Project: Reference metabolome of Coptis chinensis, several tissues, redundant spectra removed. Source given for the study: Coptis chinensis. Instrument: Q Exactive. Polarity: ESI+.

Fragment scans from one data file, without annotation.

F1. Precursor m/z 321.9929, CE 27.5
large (> 15 %): 219.020, 298.977. small (≤ 15 %): 177.009, 182.999, 201.009, 242.036, 256.969, 274.976, 307.083, 321.993.

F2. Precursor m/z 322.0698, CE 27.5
large (> 15 %): 294.076, 307.084, 322.070. small (≤ 15 %): 193.247, 276.066, 278.078, 279.053, 279.087, 292.062, 292.096, 304.061, 305.251.

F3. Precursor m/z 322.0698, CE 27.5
large (> 15 %): 294.076, 307.084, 322.070. small (≤ 15 %): 193.247, 276.066, 278.078, 279.053, 279.087, 292.062, 292.096, 304.061, 305.251.

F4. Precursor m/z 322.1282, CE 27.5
large (> 15 %): 142.065, 160.076, 307.083, 322.132. small (≤ 15 %): 57.034, 58.066, 69.034, 70.066, 72.081, 73.029, 81.034, 85.029, 87.044, 97.029, 99.044, 121.008, 127.039, 132.081, 143.073, 144.081, 145.029, 147.965, 158.060, 177.054, 203.093, 234.112, 294.076, 304.121.

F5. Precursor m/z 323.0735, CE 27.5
large (> 15 %): 323.072. small (≤ 15 %): 69.034, 97.029, 122.060, 152.050, 161.029, 173.954, 203.023, 206.791, 221.032, 239.102, 249.264, 287.125, 303.093.

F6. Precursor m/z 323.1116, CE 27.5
large (> 15 %): 294.112, 308.087, 323.112. small (≤ 15 %): 277.110, 279.089, 280.096, 306.113, 307.083, 320.093.

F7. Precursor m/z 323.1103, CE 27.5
large (> 15 %): 308.087, 323.107. small (≤ 15 %): 295.105, 307.083.

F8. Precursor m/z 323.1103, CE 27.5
large (> 15 %): 308.087, 323.109. small (≤ 15 %): 295.105, 307.083.

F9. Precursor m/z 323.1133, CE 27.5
large (> 15 %): 279.089, 294.112, 308.088, 323.113. small (≤ 15 %): 99.045, 108.129, 125.092, 223.915, 277.110, 280.095, 293.032, 293.104, 306.111, 307.084.

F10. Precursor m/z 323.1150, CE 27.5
large (> 15 %): 279.089, 294.112, 306.113, 307.084, 308.091, 323.115. small (≤ 15 %): 52.936, 169.861, 277.110, 280.096, 309.100, 320.093.

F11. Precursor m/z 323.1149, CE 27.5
large (> 15 %): 279.089, 294.112, 306.112, 308.089, 323.115. small (≤ 15 %): 277.110, 280.097, 291.090, 307.084, 320.091.

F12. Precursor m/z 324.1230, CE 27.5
large (> 15 %): 281.105, 296.129, 309.081, 324.120. small (≤ 15 %): 84.045, 84.081, 120.081, 130.049, 162.055, 263.094, 266.080.

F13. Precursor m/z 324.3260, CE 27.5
large (> 15 %): 86.097, 308.092, 309.101, 324.326. small (≤ 15 %): 74.893, 95.086, 155.894, 190.051, 264.066, 280.097, 294.076, 307.263.

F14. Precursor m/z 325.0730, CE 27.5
large (> 15 %): 220.022, 221.017, 222.020, 261.031, 283.005, 301.978. small (≤ 15 %): 223.001, 238.964, 276.982, 302.019.

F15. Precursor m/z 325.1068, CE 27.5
large (> 15 %): 107.086, 109.102, 137.059, 186.031, 201.054, 205.066, 233.060, 237.091, 250.063, 264.078, 265.085, 278.057, 282.089, 292.073, 293.080, 307.097, 309.094, 310.105. small (≤ 15 %): 67.055, 91.055, 133.101, 222.067, 247.075, 249.053, 261.053, 267.065, 281.100, 294.089.

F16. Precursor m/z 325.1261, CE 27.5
large (> 15 %): 310.103, 325.126. small (≤ 15 %): 295.079, 309.098.

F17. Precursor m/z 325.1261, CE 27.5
large (> 15 %): 310.103, 325.126. small (≤ 15 %): 295.079, 309.098.

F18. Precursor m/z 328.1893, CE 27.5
large (> 15 %): 58.066, 107.050, 265.086, 313.130, 328.191. small (≤ 15 %): 121.065, 145.065, 151.076, 163.074, 174.068, 185.189, 189.091, 206.117, 209.097, 223.075, 237.091, 251.071, 252.114, 268.072, 268.107, 282.089, 283.096, 283.129, 284.128, 285.112, 285.148, 297.112, 312.123.

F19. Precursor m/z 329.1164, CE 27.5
large (> 15 %): 300.094, 307.102, 313.105, 321.099, 329.116. small (≤ 15 %): 275.076, 276.139, 282.085, 283.075, 284.081, 290.080, 291.090, 292.076, 296.079, 297.091, 298.079, 299.086, 300.127, 305.088, 306.077, 307.067, 312.096, 314.092, 320.093.

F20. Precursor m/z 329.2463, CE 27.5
large (> 15 %): 93.070, 95.086, 105.070, 107.086, 119.086, 123.081, 133.101, 145.101, 157.101, 159.117, 171.116, 197.133, 223.148, 253.195, 279.210, 297.221, 311.236, 329.245. small (≤ 15 %): 81.071, 85.066, 109.102, 121.102, 131.086, 137.096, 147.117, 185.133, 213.163, 227.180.

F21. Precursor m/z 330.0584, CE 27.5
large (> 15 %): 330.058. small (≤ 15 %): 74.983, 86.905, 97.040, 197.030, 289.077, 312.047.

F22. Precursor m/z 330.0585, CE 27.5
large (> 15 %): 330.059. small (≤ 15 %): 53.069, 68.363, 150.054, 241.371, 244.500.

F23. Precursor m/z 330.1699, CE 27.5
large (> 15 %): 58.066, 59.069, 163.075, 191.071, 222.109, 223.111, 285.107. small (≤ 15 %): 103.054, 107.050, 121.029, 121.065, 131.049, 133.064, 135.044, 137.060, 190.086, 197.096, 205.110, 207.083, 221.105, 224.120, 235.074, 253.076, 267.097, 270.078, 284.097, 287.118, 312.085.

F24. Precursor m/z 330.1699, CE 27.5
large (> 15 %): 58.066, 59.069, 163.075, 191.071, 222.109, 223.111, 285.107. small (≤ 15 %): 103.054, 107.050, 121.029, 121.065, 131.049, 133.064, 135.044, 137.060, 190.086, 197.096, 205.110, 207.083, 221.105, 224.120, 235.074, 253.076, 267.097, 270.078, 284.097, 287.118, 312.085.

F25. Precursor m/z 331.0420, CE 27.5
large (> 15 %): 331.042. small (≤ 15 %): 96.951, 99.864, 163.071, 179.875, 255.256, 287.059.

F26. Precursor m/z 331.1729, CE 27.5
large (> 15 %): 137.060, 138.063, 176.078, 192.102, 193.105, 331.173. small (≤ 15 %): 97.885, 143.050, 144.052, 151.075, 152.079, 161.056, 175.075, 178.083, 208.085, 240.111, 268.105, 286.113, 300.131.

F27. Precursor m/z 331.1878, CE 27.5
large (> 15 %): 331.188. small (≤ 15 %): 226.111, 238.193, 244.122.

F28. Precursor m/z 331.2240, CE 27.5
large (> 15 %): 331.224. small (≤ 15 %): 74.057, 74.061, 83.869, 225.866.

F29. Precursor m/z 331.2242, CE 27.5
large (> 15 %): 331.224.

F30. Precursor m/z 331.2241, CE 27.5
large (> 15 %): 331.224. small (≤ 15 %): 69.071, 135.172, 210.037, 228.799, 315.768.
